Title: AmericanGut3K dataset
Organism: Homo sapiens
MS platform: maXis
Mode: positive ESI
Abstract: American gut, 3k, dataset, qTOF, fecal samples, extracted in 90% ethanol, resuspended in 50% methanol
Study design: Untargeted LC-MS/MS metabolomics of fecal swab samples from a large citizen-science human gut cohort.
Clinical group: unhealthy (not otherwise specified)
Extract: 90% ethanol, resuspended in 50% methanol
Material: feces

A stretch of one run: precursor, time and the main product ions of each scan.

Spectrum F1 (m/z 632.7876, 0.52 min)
 m/z (Th) Abundance
 187.0494     0.022
 192.0514     0.061
 233.0548     0.512
 234.0570     0.079
 318.9548     0.054
 360.9668     1.000
 361.9701     0.129
 362.9702     0.021
 487.8720     0.079
 614.7767     0.085
 632.7866     0.064

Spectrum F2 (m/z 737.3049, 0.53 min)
 m/z (Th) Abundance
 166.8652     0.172
 188.0571     0.285
 192.0507     0.150
 233.0528     0.200
 286.9638     0.132
 301.9288     0.120
 314.9608     1.000
 360.9653     0.345
 498.8313     0.117
 517.8469     0.127
 626.7541     0.117
 636.7657     0.125
 644.7558     0.238
 737.3062     0.720

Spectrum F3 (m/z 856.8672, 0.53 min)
 m/z (Th) Abundance
 192.0511     0.025
 197.0908     0.082
 198.0925     0.041
 225.0859     0.679
 226.0900     0.125
 233.0546     0.144
 242.1122     0.115
 243.0962     1.000
 244.1023     0.210
 245.0979     0.051
 360.9688     0.322
 614.7767     0.057
 632.7875     0.092
 737.2916     0.041

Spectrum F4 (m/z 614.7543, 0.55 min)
 m/z (Th) Abundance
 148.0391     0.025
 189.0639     0.021
 192.0510     0.094
 219.0389     0.025
 233.0546     0.490
 234.0584     0.062
 318.9572     0.052
 360.9664     1.000
 361.9701     0.134
 487.8723     0.029

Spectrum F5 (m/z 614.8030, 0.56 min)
 m/z (Th) Abundance
 148.0381     0.033
 187.0499     0.024
 192.0524     0.095
 233.0545     0.503
 234.0571     0.075
 318.9564     0.046
 360.9669     1.000
 361.9699     0.115
 487.8721     0.027

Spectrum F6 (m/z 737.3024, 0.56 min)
 m/z (Th) Abundance
 166.8681     0.068
 233.0540     0.166
 247.0702     0.060
 270.9639     0.059
 314.9635     0.693
 360.9663     0.139
 439.4273     0.053
 510.8712     0.053
 542.8910     0.070
 602.9219     0.053
 608.7161     0.066
 626.7720     0.068
 644.7501     0.095
 737.3091     1.000

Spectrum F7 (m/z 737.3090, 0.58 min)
 m/z (Th) Abundance
 273.9388     0.160
 286.9724     0.107
 301.9252     0.083
 314.9608     1.000
 362.9752     0.128
 372.9320     0.088
 413.8023     0.086
 480.8135     0.118
 528.8707     0.092
 548.0641     0.088
 602.9106     0.107
 632.7881     0.115
 644.7508     0.171
 737.3071     0.633

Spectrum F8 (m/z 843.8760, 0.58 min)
 m/z (Th) Abundance
 209.1296     0.188
 226.1545     0.424
 227.1542     0.115
 230.1116     0.131
 231.1111     0.094
 500.8776     0.059
 510.8638     0.068
 528.8790     0.115
 602.9061     0.072
 730.8137     0.059
 821.8865     0.071
 840.8643     0.325
 841.3708     0.171
 843.8676     1.000

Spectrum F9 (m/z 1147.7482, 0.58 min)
 m/z (Th) Abundance
 233.0525     0.146
 314.9572     0.171
 449.0115     0.138
 480.8170     0.149
 528.8690     0.149
 602.9096     0.284
 626.7504     0.202
 737.3004     0.520
 803.8690     0.256
 821.8854     0.214
 840.8659     1.000
 841.3716     0.730
 841.8760     0.197
1147.7533     0.239

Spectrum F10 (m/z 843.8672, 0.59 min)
 m/z (Th) Abundance
 209.1304     0.154
 226.1540     0.438
 227.1559     0.070
 230.1156     0.105
 322.1105     0.043
 528.8727     0.074
 548.0567     0.042
 602.9131     0.086
 803.8852     0.076
 821.8915     0.041
 840.8591     0.335
 841.3629     0.126
 841.8613     0.063
 843.8723     1.000

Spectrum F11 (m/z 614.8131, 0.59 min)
 m/z (Th) Abundance
 148.0378     0.039
 187.0498     0.024
 189.0645     0.024
 192.0513     0.125
 233.0548     0.697
 234.0579     0.096
 318.9564     0.060
 360.9669     1.000
 361.9696     0.119
 362.9710     0.021

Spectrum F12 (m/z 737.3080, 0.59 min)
 m/z (Th) Abundance
 188.0565     0.101
 286.9660     0.097
 314.9641     0.709
 315.9701     0.117
 360.9680     0.109
 374.9802     0.103
 411.8268     0.127
 413.8137     0.094
 500.8430     0.097
 558.8435     0.101
 602.9045     0.129
 608.7319     0.150
 644.7495     0.123
 737.3087     1.000

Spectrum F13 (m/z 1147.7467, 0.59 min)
 m/z (Th) Abundance
 314.9602     0.319
 430.9979     0.112
 528.8716     0.300
 602.9113     0.251
 737.3123     0.277
 737.8122     0.159
 803.8671     0.201
 804.8787     0.193
 821.8806     0.185
 840.8616     1.000
 841.3642     0.298
 841.8609     0.193
 843.8529     0.115
1147.7472     0.285

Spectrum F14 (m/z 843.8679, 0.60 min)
 m/z (Th) Abundance
 209.1272     0.073
 226.1546     0.274
 227.1543     0.086
 415.9384     0.029
 484.8189     0.029
 528.8712     0.053
 529.8860     0.034
 558.8644     0.029
 566.0637     0.031
 602.9150     0.070
 840.8649     0.287
 841.3679     0.161
 841.8636     0.029
 843.8686     1.000

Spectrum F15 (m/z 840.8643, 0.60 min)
 m/z (Th) Abundance
 209.1270     0.337
 226.1540     1.000
 227.1619     0.141
 230.1118     0.141
 374.9813     0.101
 451.8241     0.080
 528.8740     0.333
 530.8849     0.080
 602.9106     0.296
 626.7770     0.102
 803.8796     0.151
 821.8990     0.231
 822.9128     0.081
 840.8583     0.525

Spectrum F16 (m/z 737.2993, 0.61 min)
 m/z (Th) Abundance
 188.0520     0.090
 189.0662     0.102
 258.9485     0.151
 314.9614     1.000
 354.9324     0.104
 357.9662     0.113
 360.9660     0.138
 374.9806     0.086
 439.4148     0.090
 449.0116     0.097
 481.8250     0.095
 528.8853     0.156
 636.7550     0.126
 644.7593     0.108

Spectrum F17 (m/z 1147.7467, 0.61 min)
 m/z (Th) Abundance
 314.9615     0.216
 502.8308     0.122
 542.8814     0.129
 575.9269     0.148
 602.9093     0.364
 636.7359     0.115
 640.7809     0.115
 737.3058     0.185
 738.3150     0.146
 776.9016     0.122
 803.8568     0.197
 838.8132     0.115
 840.8672     1.000
 841.3533     0.418

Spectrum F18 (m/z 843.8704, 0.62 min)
 m/z (Th) Abundance
 209.1286     0.063
 226.1542     0.261
 227.1539     0.064
 230.1129     0.064
 528.8660     0.057
 542.8940     0.037
 566.0621     0.046
 602.9094     0.125
 603.9086     0.033
 636.7533     0.043
 840.8627     0.461
 841.3599     0.122
 841.8556     0.065
 843.8707     1.000

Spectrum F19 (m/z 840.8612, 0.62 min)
 m/z (Th) Abundance
 209.1273     0.309
 210.1315     0.103
 226.1525     1.000
 374.9874     0.118
 411.8407     0.103
 449.0170     0.093
 502.8223     0.110
 528.8698     0.190
 602.9109     0.328
 656.7938     0.093
 803.8914     0.141
 821.8860     0.386
 822.8839     0.149
 840.8605     0.744

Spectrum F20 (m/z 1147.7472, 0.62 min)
 m/z (Th) Abundance
 314.9644     0.208
 360.9680     0.166
 449.0184     0.129
 502.8268     0.158
 528.8828     0.171
 542.8851     0.136
 636.7629     0.218
 737.3090     0.250
 737.8060     0.178
 803.8801     0.166
 840.8701     1.000
 841.3604     0.441
 841.8780     0.257
1147.7537     0.446

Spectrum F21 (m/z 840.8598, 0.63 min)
 m/z (Th) Abundance
 209.1245     0.113
 226.1525     1.000
 228.1581     0.086
 230.1119     0.113
 374.9832     0.130
 425.8085     0.087
 500.8835     0.080
 528.8733     0.211
 602.9186     0.179
 693.9594     0.102
 803.8824     0.297
 804.8608     0.075
 821.8855     0.502
 840.8650     0.824

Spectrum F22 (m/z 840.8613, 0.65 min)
 m/z (Th) Abundance
 209.1280     0.287
 226.1537     1.000
 374.9850     0.151
 411.8281     0.106
 449.0226     0.123
 466.8058     0.107
 528.8724     0.233
 529.8723     0.096
 558.8502     0.111
 602.9160     0.388
 803.8723     0.134
 821.8890     0.582
 822.8826     0.174
 840.8632     0.679

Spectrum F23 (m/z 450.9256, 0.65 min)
 m/z (Th) Abundance
  92.0673     0.075
 119.0044     0.075
 166.8657     0.176
 246.9709     0.107
 253.9119     0.096
 258.9321     0.073
 274.9178     0.119
 301.9235     0.249
 310.9345     0.119
 375.9790     0.082
 419.9172     0.092
 430.9134     0.082
 439.4254     1.000
 439.9167     0.163

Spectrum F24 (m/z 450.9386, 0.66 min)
 m/z (Th) Abundance
  98.9741     0.059
 116.0705     0.069
 130.0160     0.093
 166.8665     0.059
 174.0080     0.046
 213.0505     0.053
 301.9237     0.062
 310.9301     0.155
 366.9596     0.100
 375.8821     0.046
 375.9667     0.104
 430.4210     0.239
 439.4283     1.000
 439.9294     0.334

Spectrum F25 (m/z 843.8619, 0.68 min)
 m/z (Th) Abundance
 209.1253     0.038
 226.1550     0.096
 227.1597     0.036
 321.1129     0.040
 374.9846     0.035
 449.0216     0.039
 528.8768     0.099
 558.8400     0.038
 602.9177     0.143
 803.8810     0.040
 840.8635     0.397
 841.3630     0.141
 841.8762     0.060
 843.8710     1.000

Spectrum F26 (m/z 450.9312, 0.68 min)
 m/z (Th) Abundance
  92.0688     0.091
 166.8659     0.142
 254.0136     0.059
 301.9142     0.104
 310.9071     0.070
 310.9278     0.144
 319.9114     0.059
 321.1063     0.084
 338.9563     0.118
 347.9536     0.057
 365.9467     0.065
 430.4220     0.135
 431.2173     0.062
 439.4258     1.000

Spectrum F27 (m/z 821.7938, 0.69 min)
 m/z (Th) Abundance
 301.9299     0.156
 374.9834     0.491
 449.0180     0.337
 500.8805     0.311
 528.8753     0.222
 542.8895     0.175
 560.9011     0.225
 602.9115     0.245
 626.7781     0.170
 652.9760     0.136
 656.7853     0.165
 730.8251     0.174
 803.8782     1.000
 804.8799     0.227

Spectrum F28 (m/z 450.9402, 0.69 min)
 m/z (Th) Abundance
 166.8656     0.228
 181.0238     0.090
 230.9641     0.123
 238.9940     0.086
 242.1664     0.080
 257.9358     0.090
 302.9357     0.082
 305.0402     0.090
 311.9395     0.095
 321.1091     0.097
 365.1098     0.092
 375.9720     0.095
 430.4165     0.254
 439.4248     1.000

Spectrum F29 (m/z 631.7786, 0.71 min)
 m/z (Th) Abundance
 188.0560     0.022
 192.0521     0.087
 233.0546     0.533
 234.0590     0.078
 318.9569     0.060
 360.9671     1.000
 361.9713     0.127
 487.8700     0.066
 614.7761     0.113

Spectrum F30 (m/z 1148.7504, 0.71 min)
 m/z (Th) Abundance
 314.9598     0.262
 360.9644     0.159
 548.0488     0.122
 602.9071     0.250
 636.7603     0.261
 737.3112     0.139
 738.3054     0.120
 803.8837     0.179
 821.8849     0.104
 840.8668     1.000
 841.3592     0.438
 841.8597     0.207
 842.8555     0.113
 843.8843     0.105

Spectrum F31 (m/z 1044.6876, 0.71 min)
 m/z (Th) Abundance
 192.0380     0.097
 314.9614     0.622
 360.9679     0.186
 374.9776     0.113
 542.8846     0.165
 548.0557     0.115
 602.9022     0.095
 608.7227     0.163
 626.7373     0.305
 633.7442     0.167
 644.7537     0.215
 737.3093     1.000
 737.8090     0.482
 803.8772     0.081

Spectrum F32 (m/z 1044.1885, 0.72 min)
 m/z (Th) Abundance
 314.9607     0.299
 360.9692     0.091
 518.8545     0.077
 528.8896     0.136
 548.0491     0.091
 575.9304     0.081
 608.7232     0.152
 626.7395     0.082
 633.7479     0.197
 644.7589     0.285
 737.3077     1.000
 737.8151     0.351
 803.8659     0.127
 821.8826     0.088

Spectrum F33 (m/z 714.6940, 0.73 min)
 m/z (Th) Abundance
 187.0435     0.101
 192.0483     0.096
 233.0546     0.355
 314.9598     0.239
 360.9667     1.000
 361.9738     0.197
 402.9958     0.096
 528.8851     0.099
 541.7867     0.117
 559.8025     0.108
 587.7924     0.131
 608.7296     0.092
 614.7822     0.096
 632.8088     0.122

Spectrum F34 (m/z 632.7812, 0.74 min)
 m/z (Th) Abundance
 192.0517     0.071
 233.0541     0.462
 234.0569     0.060
 314.9593     0.020
 318.9570     0.048
 360.9669     1.000
 361.9697     0.123
 487.8709     0.071
 614.7770     0.110
 632.7872     0.074

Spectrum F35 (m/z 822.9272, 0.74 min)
 m/z (Th) Abundance
 301.9291     0.117
 374.9829     0.404
 449.0202     0.288
 500.8797     0.276
 528.8745     0.163
 542.8901     0.151
 560.9017     0.190
 575.9235     0.115
 602.9119     0.243
 626.7778     0.174
 656.7866     0.152
 730.8203     0.151
 803.8781     1.000
 804.8810     0.168

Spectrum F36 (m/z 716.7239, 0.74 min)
 m/z (Th) Abundance
 100.0755     0.109
 104.0851     0.107
 219.0397     0.097
 233.0544     0.418
 286.9685     0.088
 314.9578     0.230
 360.9678     1.000
 361.9689     0.146
 434.9149     0.100
 487.8617     0.218
 541.8102     0.135
 559.7971     0.107
 587.7933     0.200
 698.7405     0.102

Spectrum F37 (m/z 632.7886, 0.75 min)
 m/z (Th) Abundance
 192.0526     0.056
 233.0546     0.414
 234.0591     0.040
 318.9577     0.045
 360.9672     1.000
 361.9707     0.133
 487.8710     0.096
 614.7773     0.109
 632.7870     0.106

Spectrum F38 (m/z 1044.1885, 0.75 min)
 m/z (Th) Abundance
 314.9621     0.550
 360.9756     0.169
 480.8188     0.190
 518.8690     0.116
 524.8687     0.098
 542.8960     0.105
 602.9030     0.164
 608.7274     0.100
 608.7539     0.098
 626.7743     0.094
 633.7465     0.133
 737.3094     1.000
 737.8118     0.363
 821.8914     0.096

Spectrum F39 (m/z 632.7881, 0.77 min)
 m/z (Th) Abundance
 148.0399     0.023
 189.0652     0.025
 192.0509     0.071
 219.0375     0.023
 233.0544     0.530
 234.0585     0.081
 318.9548     0.044
 360.9667     1.000
 361.9698     0.137
 487.8721     0.081
 614.7755     0.077
 632.7834     0.047

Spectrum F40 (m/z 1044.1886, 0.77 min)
 m/z (Th) Abundance
 314.9582     0.364
 360.9618     0.172
 449.0160     0.087
 484.8212     0.070
 560.9015     0.111
 602.9015     0.151
 626.7599     0.089
 633.7527     0.174
 644.7556     0.127
 693.9938     0.095
 722.9257     0.077
 737.3063     1.000
 737.8051     0.347
 803.8835     0.072

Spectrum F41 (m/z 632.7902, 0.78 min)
 m/z (Th) Abundance
 192.0519     0.081
 233.0545     0.465
 234.0578     0.066
 314.9620     0.022
 318.9563     0.062
 360.9669     1.000
 361.9695     0.114
 487.8708     0.080
 614.7767     0.098
 632.7848     0.060

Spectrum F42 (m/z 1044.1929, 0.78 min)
 m/z (Th) Abundance
 314.9579     0.323
 315.9622     0.084
 374.9750     0.093
 416.9893     0.124
 498.8344     0.086
 602.9052     0.097
 608.7299     0.177
 626.7418     0.147
 633.7491     0.185
 737.3026     1.000
 737.8033     0.362
 738.3096     0.147
 738.8129     0.095
 803.8859     0.100

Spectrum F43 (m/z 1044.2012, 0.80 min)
 m/z (Th) Abundance
 189.0573     0.070
 233.0570     0.147
 314.9641     0.299
 342.9646     0.068
 360.9721     0.109
 403.0244     0.078
 449.0287     0.078
 602.9050     0.084
 633.7510     0.170
 644.7578     0.078
 737.3076     1.000
 737.8027     0.249
 738.3021     0.087
 739.3038     0.135

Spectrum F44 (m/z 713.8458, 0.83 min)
 m/z (Th) Abundance
 100.0738     1.000
 187.0499     0.245
 231.9295     0.097
 233.0558     0.560
 234.0552     0.182
 314.9666     0.145
 333.8830     0.107
 360.9641     0.984
 378.9019     0.135
 433.9023     0.094
 559.7997     0.258
 626.7485     0.179
 693.7172     0.138
 697.0111     0.101

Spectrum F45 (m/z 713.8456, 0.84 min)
 m/z (Th) Abundance
 100.0740     0.757
 189.0663     0.098
 192.0535     0.146
 233.0537     0.540
 234.0553     0.108
 235.0141     0.087
 306.9992     0.164
 314.9628     0.148
 318.9615     0.106
 360.9676     1.000
 361.9682     0.095
 487.8545     0.095
 587.7949     0.087
 644.7614     0.169

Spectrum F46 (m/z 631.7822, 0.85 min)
 m/z (Th) Abundance
 187.0497     0.021
 192.0507     0.076
 233.0545     0.487
 234.0570     0.052
 318.9562     0.053
 360.9666     1.000
 361.9704     0.113
 487.8719     0.096
 614.7741     0.126

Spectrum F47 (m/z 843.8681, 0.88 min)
 m/z (Th) Abundance
 449.0190     0.041
 484.8183     0.062
 528.8766     0.176
 542.8945     0.031
 558.8517     0.040
 602.9078     0.127
 636.7512     0.035
 693.9529     0.036
 748.9095     0.038
 803.8663     0.070
 840.8632     0.471
 841.3665     0.204
 841.8636     0.053
 843.8688     1.000

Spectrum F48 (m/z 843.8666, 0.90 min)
 m/z (Th) Abundance
 228.1671     0.038
 374.9857     0.032
 528.8757     0.107
 529.8769     0.032
 542.8925     0.048
 558.8594     0.035
 566.0637     0.035
 602.9100     0.106
 603.9079     0.037
 821.8792     0.063
 840.8645     0.576
 841.3611     0.232
 841.8655     0.110
 843.8699     1.000

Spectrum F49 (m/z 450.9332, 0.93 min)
 m/z (Th) Abundance
  92.0686     0.078
 166.8684     0.086
 173.0150     0.084
 246.9783     0.100
 301.9294     0.381
 312.0179     0.078
 339.9548     0.074
 375.9716     0.122
 395.8080     0.067
 430.4210     0.360
 430.9319     0.091
 439.4271     1.000
 439.9225     0.390
 440.4261     0.112

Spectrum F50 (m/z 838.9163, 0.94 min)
 m/z (Th) Abundance
 321.1081     0.271
 374.9858     0.185
 411.8318     0.333
 449.0192     0.291
 484.8169     0.246
 500.8745     0.195
 528.8688     0.330
 558.8496     0.360
 560.8997     0.222
 602.9093     1.000
 803.8682     0.576
 804.8844     0.204
 821.8943     0.488
 822.9030     0.227

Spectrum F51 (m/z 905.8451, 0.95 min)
 m/z (Th) Abundance
 296.9577     0.097
 474.9275     0.103
 484.8228     0.195
 502.8323     0.189
 520.8272     0.218
 546.8681     0.109
 558.8425     0.189
 562.0010     0.115
 576.8499     0.129
 636.7474     0.135
 859.8332     1.000
 859.9214     0.097
 860.8356     0.158
 905.8436     0.244

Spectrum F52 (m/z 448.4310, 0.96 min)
 m/z (Th) Abundance
  98.9738     0.170
 130.0151     0.157
 148.0190     0.151
 166.8664     0.251
 187.0442     0.164
 257.9296     0.138
 273.9316     0.189
 283.9231     0.179
 292.9250     0.170
 310.9333     0.201
 319.9761     0.160
 439.4256     1.000
 439.9268     0.280
 444.3657     0.145

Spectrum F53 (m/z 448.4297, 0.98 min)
 m/z (Th) Abundance
  92.0730     0.101
 148.0252     0.089
 166.0415     0.079
 166.8693     0.149
 243.0065     0.087
 258.9120     0.070
 264.9079     0.068
 267.9032     0.070
 301.9252     0.228
 321.1029     0.130
 399.9711     0.075
 430.4093     0.120
 439.4244     1.000
 439.9318     0.246

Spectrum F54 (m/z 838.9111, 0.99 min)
 m/z (Th) Abundance
 321.1063     0.181
 449.0188     0.224
 500.8719     0.189
 520.8344     0.189
 528.8728     0.925
 542.8856     0.354
 548.0583     0.287
 558.8536     0.277
 576.8569     0.235
 602.9092     0.742
 603.9270     0.183
 803.8755     0.451
 821.8873     1.000
 822.8943     0.206

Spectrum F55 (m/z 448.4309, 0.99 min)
 m/z (Th) Abundance
  98.9746     0.107
 200.9556     0.068
 230.0021     0.078
 273.9115     0.097
 301.9232     0.146
 316.9271     0.078
 359.9510     0.068
 383.8418     0.076
 411.8352     0.073
 412.8264     0.078
 430.4212     0.294
 430.9230     0.146
 439.4243     1.000
 439.9319     0.078

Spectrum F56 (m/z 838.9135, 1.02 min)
 m/z (Th) Abundance
 321.1022     0.245
 374.9781     0.535
 449.0145     0.310
 514.8533     0.220
 528.8761     1.000
 542.9014     0.217
 558.8480     0.235
 576.8716     0.264
 602.9159     0.956
 656.7868     0.251
 693.9730     0.245
 803.8727     0.455
 821.8882     0.465
 822.8892     0.292

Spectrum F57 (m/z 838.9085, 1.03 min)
 m/z (Th) Abundance
 374.9835     0.421
 449.0187     0.332
 467.7882     0.224
 485.8010     0.311
 502.8216     0.238
 520.8369     0.301
 528.8714     1.000
 542.8970     0.365
 558.8679     0.336
 566.0571     0.254
 602.9077     0.995
 656.7770     0.221
 803.8795     0.652
 821.8873     0.680

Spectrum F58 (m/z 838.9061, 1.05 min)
 m/z (Th) Abundance
 321.0998     0.223
 374.9788     0.162
 411.8308     0.223
 413.8115     0.229
 449.0198     0.444
 498.3115     0.167
 500.8810     0.229
 502.8267     0.188
 520.8384     0.312
 528.8728     0.673
 542.8829     0.248
 602.9136     1.000
 803.8737     0.638
 821.8868     0.600

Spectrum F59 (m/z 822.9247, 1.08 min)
 m/z (Th) Abundance
 301.9294     0.170
 374.9827     0.398
 449.0193     0.289
 500.8785     0.271
 528.8756     0.155
 542.8902     0.143
 560.8997     0.174
 602.9103     0.226
 626.7758     0.179
 652.9713     0.135
 656.7844     0.132
 730.8240     0.164
 803.8771     1.000
 804.8798     0.164

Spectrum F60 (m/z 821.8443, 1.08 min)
 m/z (Th) Abundance
 301.9295     0.228
 374.9834     0.588
 449.0204     0.399
 500.8785     0.383
 528.8739     0.229
 542.8915     0.195
 560.8999     0.276
 575.9232     0.151
 602.9104     0.278
 626.7757     0.230
 656.7874     0.197
 730.8240     0.160
 803.8782     1.000
 804.8769     0.215
